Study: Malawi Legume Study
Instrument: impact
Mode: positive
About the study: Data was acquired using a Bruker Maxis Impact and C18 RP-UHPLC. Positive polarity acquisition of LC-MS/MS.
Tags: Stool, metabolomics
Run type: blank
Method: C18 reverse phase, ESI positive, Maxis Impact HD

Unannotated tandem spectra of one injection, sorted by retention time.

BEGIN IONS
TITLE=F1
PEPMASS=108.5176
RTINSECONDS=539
93.053 100
END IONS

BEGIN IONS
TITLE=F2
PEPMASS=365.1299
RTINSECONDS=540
90.977 3
158.966 7
184.883 2
226.953 11
243.093 2
251.098 1
252.881 5
268.065 1
363.215 1
365.135 100
END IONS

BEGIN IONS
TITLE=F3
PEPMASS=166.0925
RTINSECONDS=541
80.948 3
84.044 9
124.086 100
125.073 9
148.088 7
END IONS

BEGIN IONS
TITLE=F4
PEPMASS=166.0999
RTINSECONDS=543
84.046 4
85.042 3
107.063 2
123.088 2
124.086 76
125.085 7
148.087 2
149.069 5
151.013 3
166.098 100
END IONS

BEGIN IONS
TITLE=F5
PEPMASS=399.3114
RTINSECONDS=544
90.981 7
101.074 4
184.890 5
270.980 4
297.727 6
326.173 4
332.818 4
355.183 5
397.288 7
399.307 100
END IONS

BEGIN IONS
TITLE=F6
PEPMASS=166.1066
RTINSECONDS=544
83.060 5
84.047 6
97.072 3
109.076 2
123.090 5
124.087 100
125.085 10
148.088 10
149.074 5
149.100 3
END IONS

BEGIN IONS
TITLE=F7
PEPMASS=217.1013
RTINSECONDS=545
80.949 11
150.936 3
161.103 5
176.087 4
187.984 3
199.078 4
201.106 3
203.109 4
217.104 100
END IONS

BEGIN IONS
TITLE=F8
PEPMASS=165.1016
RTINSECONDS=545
83.060 4
84.047 8
106.037 3
107.060 3
123.094 3
124.086 100
125.074 9
148.043 3
148.088 9
152.091 5
END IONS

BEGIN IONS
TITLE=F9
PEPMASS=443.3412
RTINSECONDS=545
107.967 100
195.107 58
227.946 49
246.086 46
381.143 45
399.229 71
404.055 63
441.216 63
441.248 74
441.317 63
END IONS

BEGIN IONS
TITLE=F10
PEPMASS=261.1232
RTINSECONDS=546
90.977 100
99.083 43
126.030 91
133.100 25
184.893 43
200.085 28
204.999 30
216.108 25
238.880 30
END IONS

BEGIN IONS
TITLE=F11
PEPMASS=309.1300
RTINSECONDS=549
113.058 8
122.014 11
125.084 8
184.887 13
186.895 8
191.147 11
226.942 8
270.283 14
283.012 10
309.130 100
END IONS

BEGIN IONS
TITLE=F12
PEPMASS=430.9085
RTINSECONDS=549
90.976 30
111.116 10
158.966 24
204.058 8
206.896 8
226.948 100
252.868 13
428.250 10
428.311 24
429.283 91
END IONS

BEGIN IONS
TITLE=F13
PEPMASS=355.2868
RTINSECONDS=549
90.978 13
103.079 8
184.885 6
185.892 11
216.918 6
353.084 6
353.191 12
353.243 9
353.265 7
355.282 100
END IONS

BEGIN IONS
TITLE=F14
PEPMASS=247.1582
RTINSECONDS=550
124.087 100
125.067 3
125.090 11
147.015 3
148.085 8
149.089 3
165.111 9
165.134 4
206.141 6
207.108 3
END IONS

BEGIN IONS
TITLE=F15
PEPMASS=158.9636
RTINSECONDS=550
90.977 100
100.075 7
118.064 10
142.088 6
158.967 14
END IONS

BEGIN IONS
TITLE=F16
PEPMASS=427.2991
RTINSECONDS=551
90.978 65
91.982 9
226.954 14
273.961 8
288.945 8
303.189 8
357.149 10
358.979 9
411.220 9
427.303 100
END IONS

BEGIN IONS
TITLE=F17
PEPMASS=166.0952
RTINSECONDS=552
84.083 2
107.060 4
124.087 82
125.085 8
148.086 7
149.084 3
150.067 4
166.097 100
END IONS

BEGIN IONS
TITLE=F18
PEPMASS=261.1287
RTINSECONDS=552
90.976 79
126.026 100
147.093 28
148.082 32
158.927 41
173.975 25
189.771 65
205.081 41
220.214 38
243.051 39
END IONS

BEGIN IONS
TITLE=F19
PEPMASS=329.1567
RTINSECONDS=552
90.977 34
104.011 6
124.084 6
149.061 8
158.970 8
195.982 7
283.134 8
327.138 7
327.178 9
329.154 100
END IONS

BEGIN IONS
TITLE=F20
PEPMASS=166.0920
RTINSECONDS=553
84.044 6
107.063 4
107.088 3
124.087 100
125.070 10
125.093 4
126.072 3
148.087 12
150.046 2
150.093 2
END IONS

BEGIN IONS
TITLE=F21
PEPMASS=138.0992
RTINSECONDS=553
93.070 5
97.074 5
98.066 4
120.062 8
120.083 4
122.098 8
123.067 4
138.103 100
END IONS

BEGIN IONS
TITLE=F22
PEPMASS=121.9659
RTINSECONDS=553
80.051 8
81.058 9
82.065 9
83.060 6
105.041 8
105.069 7
121.967 100
END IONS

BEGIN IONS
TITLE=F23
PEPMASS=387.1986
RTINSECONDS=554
80.947 11
133.083 12
184.887 21
216.920 16
218.155 9
270.884 9
341.190 18
385.259 32
385.298 18
387.198 100
END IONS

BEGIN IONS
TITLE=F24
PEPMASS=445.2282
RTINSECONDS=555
158.970 8
162.998 11
175.038 9
184.889 16
195.927 9
306.891 8
333.107 8
399.230 25
443.223 18
443.334 100
END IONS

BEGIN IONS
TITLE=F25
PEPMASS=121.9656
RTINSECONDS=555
121.079 6
121.966 100
122.070 24
122.097 59
END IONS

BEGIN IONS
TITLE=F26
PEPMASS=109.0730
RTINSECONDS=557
88.006 8
92.051 6
109.076 100
END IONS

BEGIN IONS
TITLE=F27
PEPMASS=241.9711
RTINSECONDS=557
84.081 45
104.002 100
106.948 45
114.981 45
158.961 41
184.893 41
195.966 45
202.057 61
213.122 41
221.001 66
END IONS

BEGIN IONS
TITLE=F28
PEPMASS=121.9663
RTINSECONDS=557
106.064 11
121.966 100
END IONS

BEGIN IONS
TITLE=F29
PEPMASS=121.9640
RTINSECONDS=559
82.041 8
83.065 6
106.068 11
121.965 100
END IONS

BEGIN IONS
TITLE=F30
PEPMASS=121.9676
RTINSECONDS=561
80.923 8
82.066 11
83.058 10
106.064 19
121.966 100
END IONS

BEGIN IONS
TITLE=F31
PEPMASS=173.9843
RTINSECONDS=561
145.073 50
173.984 100
END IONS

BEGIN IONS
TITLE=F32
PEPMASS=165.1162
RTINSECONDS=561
84.043 6
107.064 11
120.978 4
123.090 5
124.087 100
125.069 7
125.088 8
148.086 21
149.089 7
165.113 54
END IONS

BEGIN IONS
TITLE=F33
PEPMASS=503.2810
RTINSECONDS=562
90.978 9
124.085 11
147.012 14
160.089 10
198.085 9
207.102 11
298.015 9
457.272 26
501.339 13
503.282 100
END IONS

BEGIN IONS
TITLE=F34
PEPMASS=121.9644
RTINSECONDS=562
83.060 4
107.058 9
121.965 100
END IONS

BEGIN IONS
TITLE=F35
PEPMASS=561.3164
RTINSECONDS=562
147.015 11
158.965 18
197.086 11
226.949 34
283.289 12
337.104 35
515.323 12
557.895 12
559.382 100
559.505 47
END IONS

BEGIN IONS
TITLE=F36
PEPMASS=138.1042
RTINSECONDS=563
81.072 7
83.000 10
121.148 7
122.085 6
138.104 100
END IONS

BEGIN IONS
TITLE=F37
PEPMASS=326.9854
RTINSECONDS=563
90.976 100
91.978 7
105.007 7
122.017 6
147.014 9
158.963 84
188.913 6
270.811 8
282.901 6
325.197 10
END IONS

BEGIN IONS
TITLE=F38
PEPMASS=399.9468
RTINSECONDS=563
87.975 50
151.064 50
163.073 50
173.988 47
195.127 52
195.968 100
226.950 81
234.016 67
261.143 53
285.817 48
END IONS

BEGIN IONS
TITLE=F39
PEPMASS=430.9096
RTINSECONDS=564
90.977 28
99.078 7
158.965 25
167.050 8
226.950 100
233.022 8
283.214 7
428.310 17
429.278 53
429.323 17
END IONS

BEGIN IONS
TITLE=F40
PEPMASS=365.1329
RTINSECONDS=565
90.977 6
158.964 5
162.998 2
184.891 1
226.952 10
294.945 1
296.902 1
363.192 1
363.284 2
365.135 100
END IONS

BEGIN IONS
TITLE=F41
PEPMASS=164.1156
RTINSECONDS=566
82.046 7
83.062 12
106.070 7
123.091 6
124.086 100
125.074 9
148.090 24
164.118 56
END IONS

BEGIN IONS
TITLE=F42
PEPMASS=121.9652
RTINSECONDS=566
121.072 7
121.966 100
122.075 7
122.095 61
END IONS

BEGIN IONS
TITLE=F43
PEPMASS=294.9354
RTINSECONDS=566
90.976 100
109.104 10
145.936 11
158.964 82
159.963 11
181.086 11
186.206 9
226.948 60
237.109 19
293.156 9
END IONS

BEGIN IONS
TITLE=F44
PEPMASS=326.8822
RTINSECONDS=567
87.977 15
90.977 100
148.011 7
158.032 7
158.963 33
190.020 11
191.903 8
225.011 7
240.016 9
266.188 11
END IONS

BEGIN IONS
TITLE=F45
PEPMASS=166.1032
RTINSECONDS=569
83.060 4
84.046 4
107.063 4
110.063 2
124.087 100
125.085 10
126.075 6
148.088 7
149.089 4
163.078 3
END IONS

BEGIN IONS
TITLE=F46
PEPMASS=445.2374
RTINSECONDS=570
135.851 7
195.967 7
263.953 8
310.992 7
311.146 8
399.227 10
399.948 7
443.295 15
443.338 65
445.240 100
END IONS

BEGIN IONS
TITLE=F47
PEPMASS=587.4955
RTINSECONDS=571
90.977 14
195.974 15
216.921 15
263.957 18
368.948 24
383.170 15
496.891 13
584.062 15
584.401 44
587.501 100
END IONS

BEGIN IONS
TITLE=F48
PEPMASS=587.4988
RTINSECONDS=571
195.971 11
226.948 12
233.023 19
235.967 14
260.886 10
494.900 18
553.261 9
584.072 39
584.406 41
587.504 100
END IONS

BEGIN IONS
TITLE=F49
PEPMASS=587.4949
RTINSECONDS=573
90.979 10
158.961 12
195.972 10
219.062 10
226.951 23
235.964 12
321.918 17
494.893 14
584.414 13
587.500 100
END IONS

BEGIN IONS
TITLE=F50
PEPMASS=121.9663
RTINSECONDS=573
121.965 87
122.071 31
122.095 100
END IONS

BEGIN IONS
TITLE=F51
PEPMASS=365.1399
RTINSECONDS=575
90.977 10
158.961 3
163.002 1
181.082 2
221.082 2
226.952 7
227.079 1
243.098 2
363.162 3
365.136 100
END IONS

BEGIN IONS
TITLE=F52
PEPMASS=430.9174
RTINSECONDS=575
90.977 45
125.008 8
158.963 40
184.887 11
226.954 100
227.951 10
298.359 11
428.243 9
428.310 33
429.284 38
END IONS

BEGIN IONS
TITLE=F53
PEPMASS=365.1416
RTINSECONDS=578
83.091 14
90.978 70
139.069 15
158.963 75
192.983 14
197.223 13
226.952 100
228.958 12
243.095 19
363.176 29
END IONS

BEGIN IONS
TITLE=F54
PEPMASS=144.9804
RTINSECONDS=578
85.041 3
121.966 100
122.969 2
123.966 5
131.962 10
144.981 23
END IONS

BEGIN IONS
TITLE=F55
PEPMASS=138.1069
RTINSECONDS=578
97.082 79
109.051 100
109.070 68
120.045 82
122.068 79
123.086 96
END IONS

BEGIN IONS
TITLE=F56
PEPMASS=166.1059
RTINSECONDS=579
81.043 4
83.059 3
84.044 4
85.044 2
107.062 5
124.087 100
125.084 12
148.086 9
150.063 4
END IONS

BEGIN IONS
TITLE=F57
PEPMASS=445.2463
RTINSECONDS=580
107.966 17
213.984 21
216.921 28
226.951 20
315.107 17
331.937 18
389.174 17
399.239 15
443.215 18
443.332 100
END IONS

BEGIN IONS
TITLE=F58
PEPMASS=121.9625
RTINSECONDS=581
74.886 9
80.939 4
121.964 100
END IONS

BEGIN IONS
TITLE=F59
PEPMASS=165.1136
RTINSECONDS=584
80.946 8
83.064 7
84.046 4
107.059 5
124.086 100
125.055 3
125.075 7
148.084 12
165.112 52
END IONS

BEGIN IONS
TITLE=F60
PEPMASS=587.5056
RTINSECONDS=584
90.975 22
158.961 12
195.971 18
226.952 13
233.024 35
235.966 15
428.906 15
494.881 18
496.904 14
587.498 100
END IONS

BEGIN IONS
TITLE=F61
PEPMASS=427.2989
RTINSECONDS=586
87.975 12
90.978 22
226.947 23
226.997 8
233.023 11
361.020 8
424.451 10
425.222 8
425.275 15
427.303 100
END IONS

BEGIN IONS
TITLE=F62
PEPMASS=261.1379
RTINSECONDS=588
90.977 63
92.982 39
126.025 100
148.015 35
189.088 35
192.017 36
193.921 32
201.134 32
219.145 59
259.182 50
END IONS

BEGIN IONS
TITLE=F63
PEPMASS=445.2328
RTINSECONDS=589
101.067 7
179.072 7
226.947 8
233.026 9
331.948 11
399.234 9
399.936 8
443.227 11
443.331 56
445.235 100
END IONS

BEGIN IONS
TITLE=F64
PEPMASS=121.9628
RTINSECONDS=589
80.051 6
105.959 6
121.966 100
END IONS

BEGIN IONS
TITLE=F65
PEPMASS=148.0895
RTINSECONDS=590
80.947 6
107.056 3
123.963 100
124.965 4
132.068 3
133.962 6
148.086 26
END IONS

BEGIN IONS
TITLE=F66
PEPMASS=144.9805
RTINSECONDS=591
121.966 100
122.968 3
123.963 5
131.962 11
144.982 31
END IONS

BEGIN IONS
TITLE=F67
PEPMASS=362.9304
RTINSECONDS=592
90.976 63
105.027 5
158.964 51
191.014 6
226.920 7
226.951 100
230.078 5
243.101 7
361.155 12
361.181 11
END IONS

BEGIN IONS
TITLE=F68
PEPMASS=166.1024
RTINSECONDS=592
83.063 2
84.047 7
107.064 2
123.089 2
124.087 100
124.156 3
125.074 10
137.090 3
148.087 6
149.086 5
END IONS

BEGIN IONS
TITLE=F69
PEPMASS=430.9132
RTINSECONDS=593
90.976 18
158.963 15
191.019 5
216.925 7
226.953 100
428.231 5
428.304 14
429.224 9
429.286 14
429.320 15
END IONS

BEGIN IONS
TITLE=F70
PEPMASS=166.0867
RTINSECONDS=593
83.056 3
84.043 7
124.037 3
124.087 100
125.079 11
125.105 3
126.092 2
132.045 3
148.090 7
149.093 3
END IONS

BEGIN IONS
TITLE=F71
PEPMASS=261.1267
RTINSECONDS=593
90.978 19
125.032 8
126.029 18
135.088 7
149.017 8
149.065 12
158.838 8
158.965 20
204.094 10
261.130 100
END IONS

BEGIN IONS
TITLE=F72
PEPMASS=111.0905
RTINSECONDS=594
83.058 3
97.011 5
109.016 6
111.091 100
END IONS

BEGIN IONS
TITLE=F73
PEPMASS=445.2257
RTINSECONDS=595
148.009 9
190.028 9
195.965 10
197.073 9
255.998 10
263.958 16
315.114 9
389.167 12
443.238 26
443.335 100
END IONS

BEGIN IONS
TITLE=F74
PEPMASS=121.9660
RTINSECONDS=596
76.948 9
80.049 10
83.037 10
100.952 7
121.966 100
END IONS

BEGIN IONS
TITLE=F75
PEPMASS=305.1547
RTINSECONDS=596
113.062 7
147.125 8
153.057 8
155.964 9
168.040 33
170.029 14
190.024 7
261.124 14
303.120 16
305.155 100
END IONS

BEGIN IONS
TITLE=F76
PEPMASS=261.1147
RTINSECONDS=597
90.978 100
126.028 40
135.059 20
136.075 14
148.008 11
158.960 29
203.094 11
218.147 14
218.985 15
259.170 15
END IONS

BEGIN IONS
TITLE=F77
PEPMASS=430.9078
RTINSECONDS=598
90.976 17
134.988 7
158.960 12
170.028 10
226.951 100
227.956 13
276.976 7
365.137 8
428.307 17
429.282 41
END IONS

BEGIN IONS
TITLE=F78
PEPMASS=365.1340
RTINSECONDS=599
90.977 5
93.032 1
147.008 1
158.965 8
226.950 16
231.078 1
253.152 1
363.226 1
363.258 1
365.135 100
END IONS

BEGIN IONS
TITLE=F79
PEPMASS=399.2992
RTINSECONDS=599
97.910 5
178.969 5
226.945 7
233.027 5
263.950 7
284.812 6
329.165 6
363.290 5
397.152 7
399.305 100
END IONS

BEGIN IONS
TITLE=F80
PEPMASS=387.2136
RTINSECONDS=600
87.981 45
137.057 38
169.029 65
255.115 38
256.133 32
318.999 28
341.189 35
385.196 46
385.254 100
385.296 67
END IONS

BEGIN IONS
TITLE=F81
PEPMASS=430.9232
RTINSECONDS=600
90.976 25
158.965 21
176.884 6
226.951 100
362.923 7
385.126 5
428.226 5
428.305 6
429.285 32
429.319 24
END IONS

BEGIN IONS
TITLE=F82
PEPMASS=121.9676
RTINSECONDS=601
81.049 10
83.061 5
106.065 8
121.966 100
END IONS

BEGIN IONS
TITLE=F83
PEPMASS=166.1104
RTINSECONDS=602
81.043 5
84.046 4
85.039 2
107.061 7
111.066 3
124.087 100
125.080 8
125.109 3
148.085 6
149.092 3
END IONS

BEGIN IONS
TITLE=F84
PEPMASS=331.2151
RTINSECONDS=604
124.085 9
149.062 27
152.961 9
162.993 15
213.978 9
222.854 9
265.141 10
283.143 12
329.153 100
329.237 17
END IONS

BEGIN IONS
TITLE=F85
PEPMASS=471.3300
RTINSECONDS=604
101.070 5
177.090 5
191.015 7
233.028 8
248.984 7
295.897 4
327.178 4
337.106 10
469.346 5
471.331 100
END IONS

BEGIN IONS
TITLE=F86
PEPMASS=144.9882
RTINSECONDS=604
121.966 100
122.971 2
123.963 4
131.961 11
END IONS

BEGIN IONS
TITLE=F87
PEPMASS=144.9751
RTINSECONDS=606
121.966 100
123.965 6
131.960 15
END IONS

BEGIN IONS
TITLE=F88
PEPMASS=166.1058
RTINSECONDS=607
84.044 3
107.054 3
121.023 2
121.072 3
123.090 5
124.087 100
125.067 5
125.082 7
148.087 7
149.087 2
END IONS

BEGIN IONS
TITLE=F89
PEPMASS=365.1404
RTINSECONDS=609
90.976 73
91.979 21
148.006 15
158.961 100
162.996 15
191.024 23
226.952 100
243.093 24
257.772 17
351.215 26
END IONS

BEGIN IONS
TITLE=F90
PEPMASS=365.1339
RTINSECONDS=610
90.976 6
158.965 10
179.025 1
226.950 12
243.104 1
298.978 2
363.149 2
363.179 1
363.210 1
365.135 100
END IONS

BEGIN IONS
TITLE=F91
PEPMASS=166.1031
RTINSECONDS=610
83.058 4
84.046 4
107.064 4
120.070 3
124.087 100
125.071 7
125.085 10
126.090 3
148.089 6
149.073 3
END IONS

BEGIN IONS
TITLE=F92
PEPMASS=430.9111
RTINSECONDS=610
90.977 30
158.958 16
159.966 6
226.951 100
294.934 7
301.174 9
402.895 7
428.291 6
429.248 13
429.283 38
END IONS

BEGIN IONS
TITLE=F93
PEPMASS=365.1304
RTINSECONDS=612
90.977 49
97.069 10
158.963 70
179.066 16
226.951 100
307.188 14
363.164 14
363.189 18
363.252 17
363.294 10
END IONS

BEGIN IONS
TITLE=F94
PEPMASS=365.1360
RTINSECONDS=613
90.978 11
158.965 13
162.999 2
181.086 3
226.952 13
230.991 3
243.099 3
307.155 2
363.201 4
365.135 100
END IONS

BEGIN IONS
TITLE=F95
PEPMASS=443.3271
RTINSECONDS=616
101.070 17
226.944 13
263.959 16
331.951 13
371.365 11
375.137 12
389.158 15
399.235 47
441.195 12
443.331 100
END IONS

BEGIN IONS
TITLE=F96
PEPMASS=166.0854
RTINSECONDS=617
83.062 4
124.086 100
125.071 8
125.089 9
148.058 2
148.086 9
149.072 3
149.095 3
150.109 3
151.015 2
END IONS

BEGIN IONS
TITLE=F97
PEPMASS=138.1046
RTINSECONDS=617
96.076 5
110.095 7
122.072 5
138.102 100
END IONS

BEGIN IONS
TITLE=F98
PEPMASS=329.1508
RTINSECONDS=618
87.975 81
90.978 100
105.003 46
149.057 67
158.965 72
212.145 53
247.205 58
281.067 60
283.154 47
327.174 56
END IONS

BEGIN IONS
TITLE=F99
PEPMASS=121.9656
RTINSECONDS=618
81.070 6
83.059 8
89.002 10
121.965 100
END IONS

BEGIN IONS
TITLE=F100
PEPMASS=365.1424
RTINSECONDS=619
90.976 100
92.035 12
158.963 89
163.080 10
226.949 67
243.102 30
253.077 10
363.141 15
363.209 12
363.267 11
END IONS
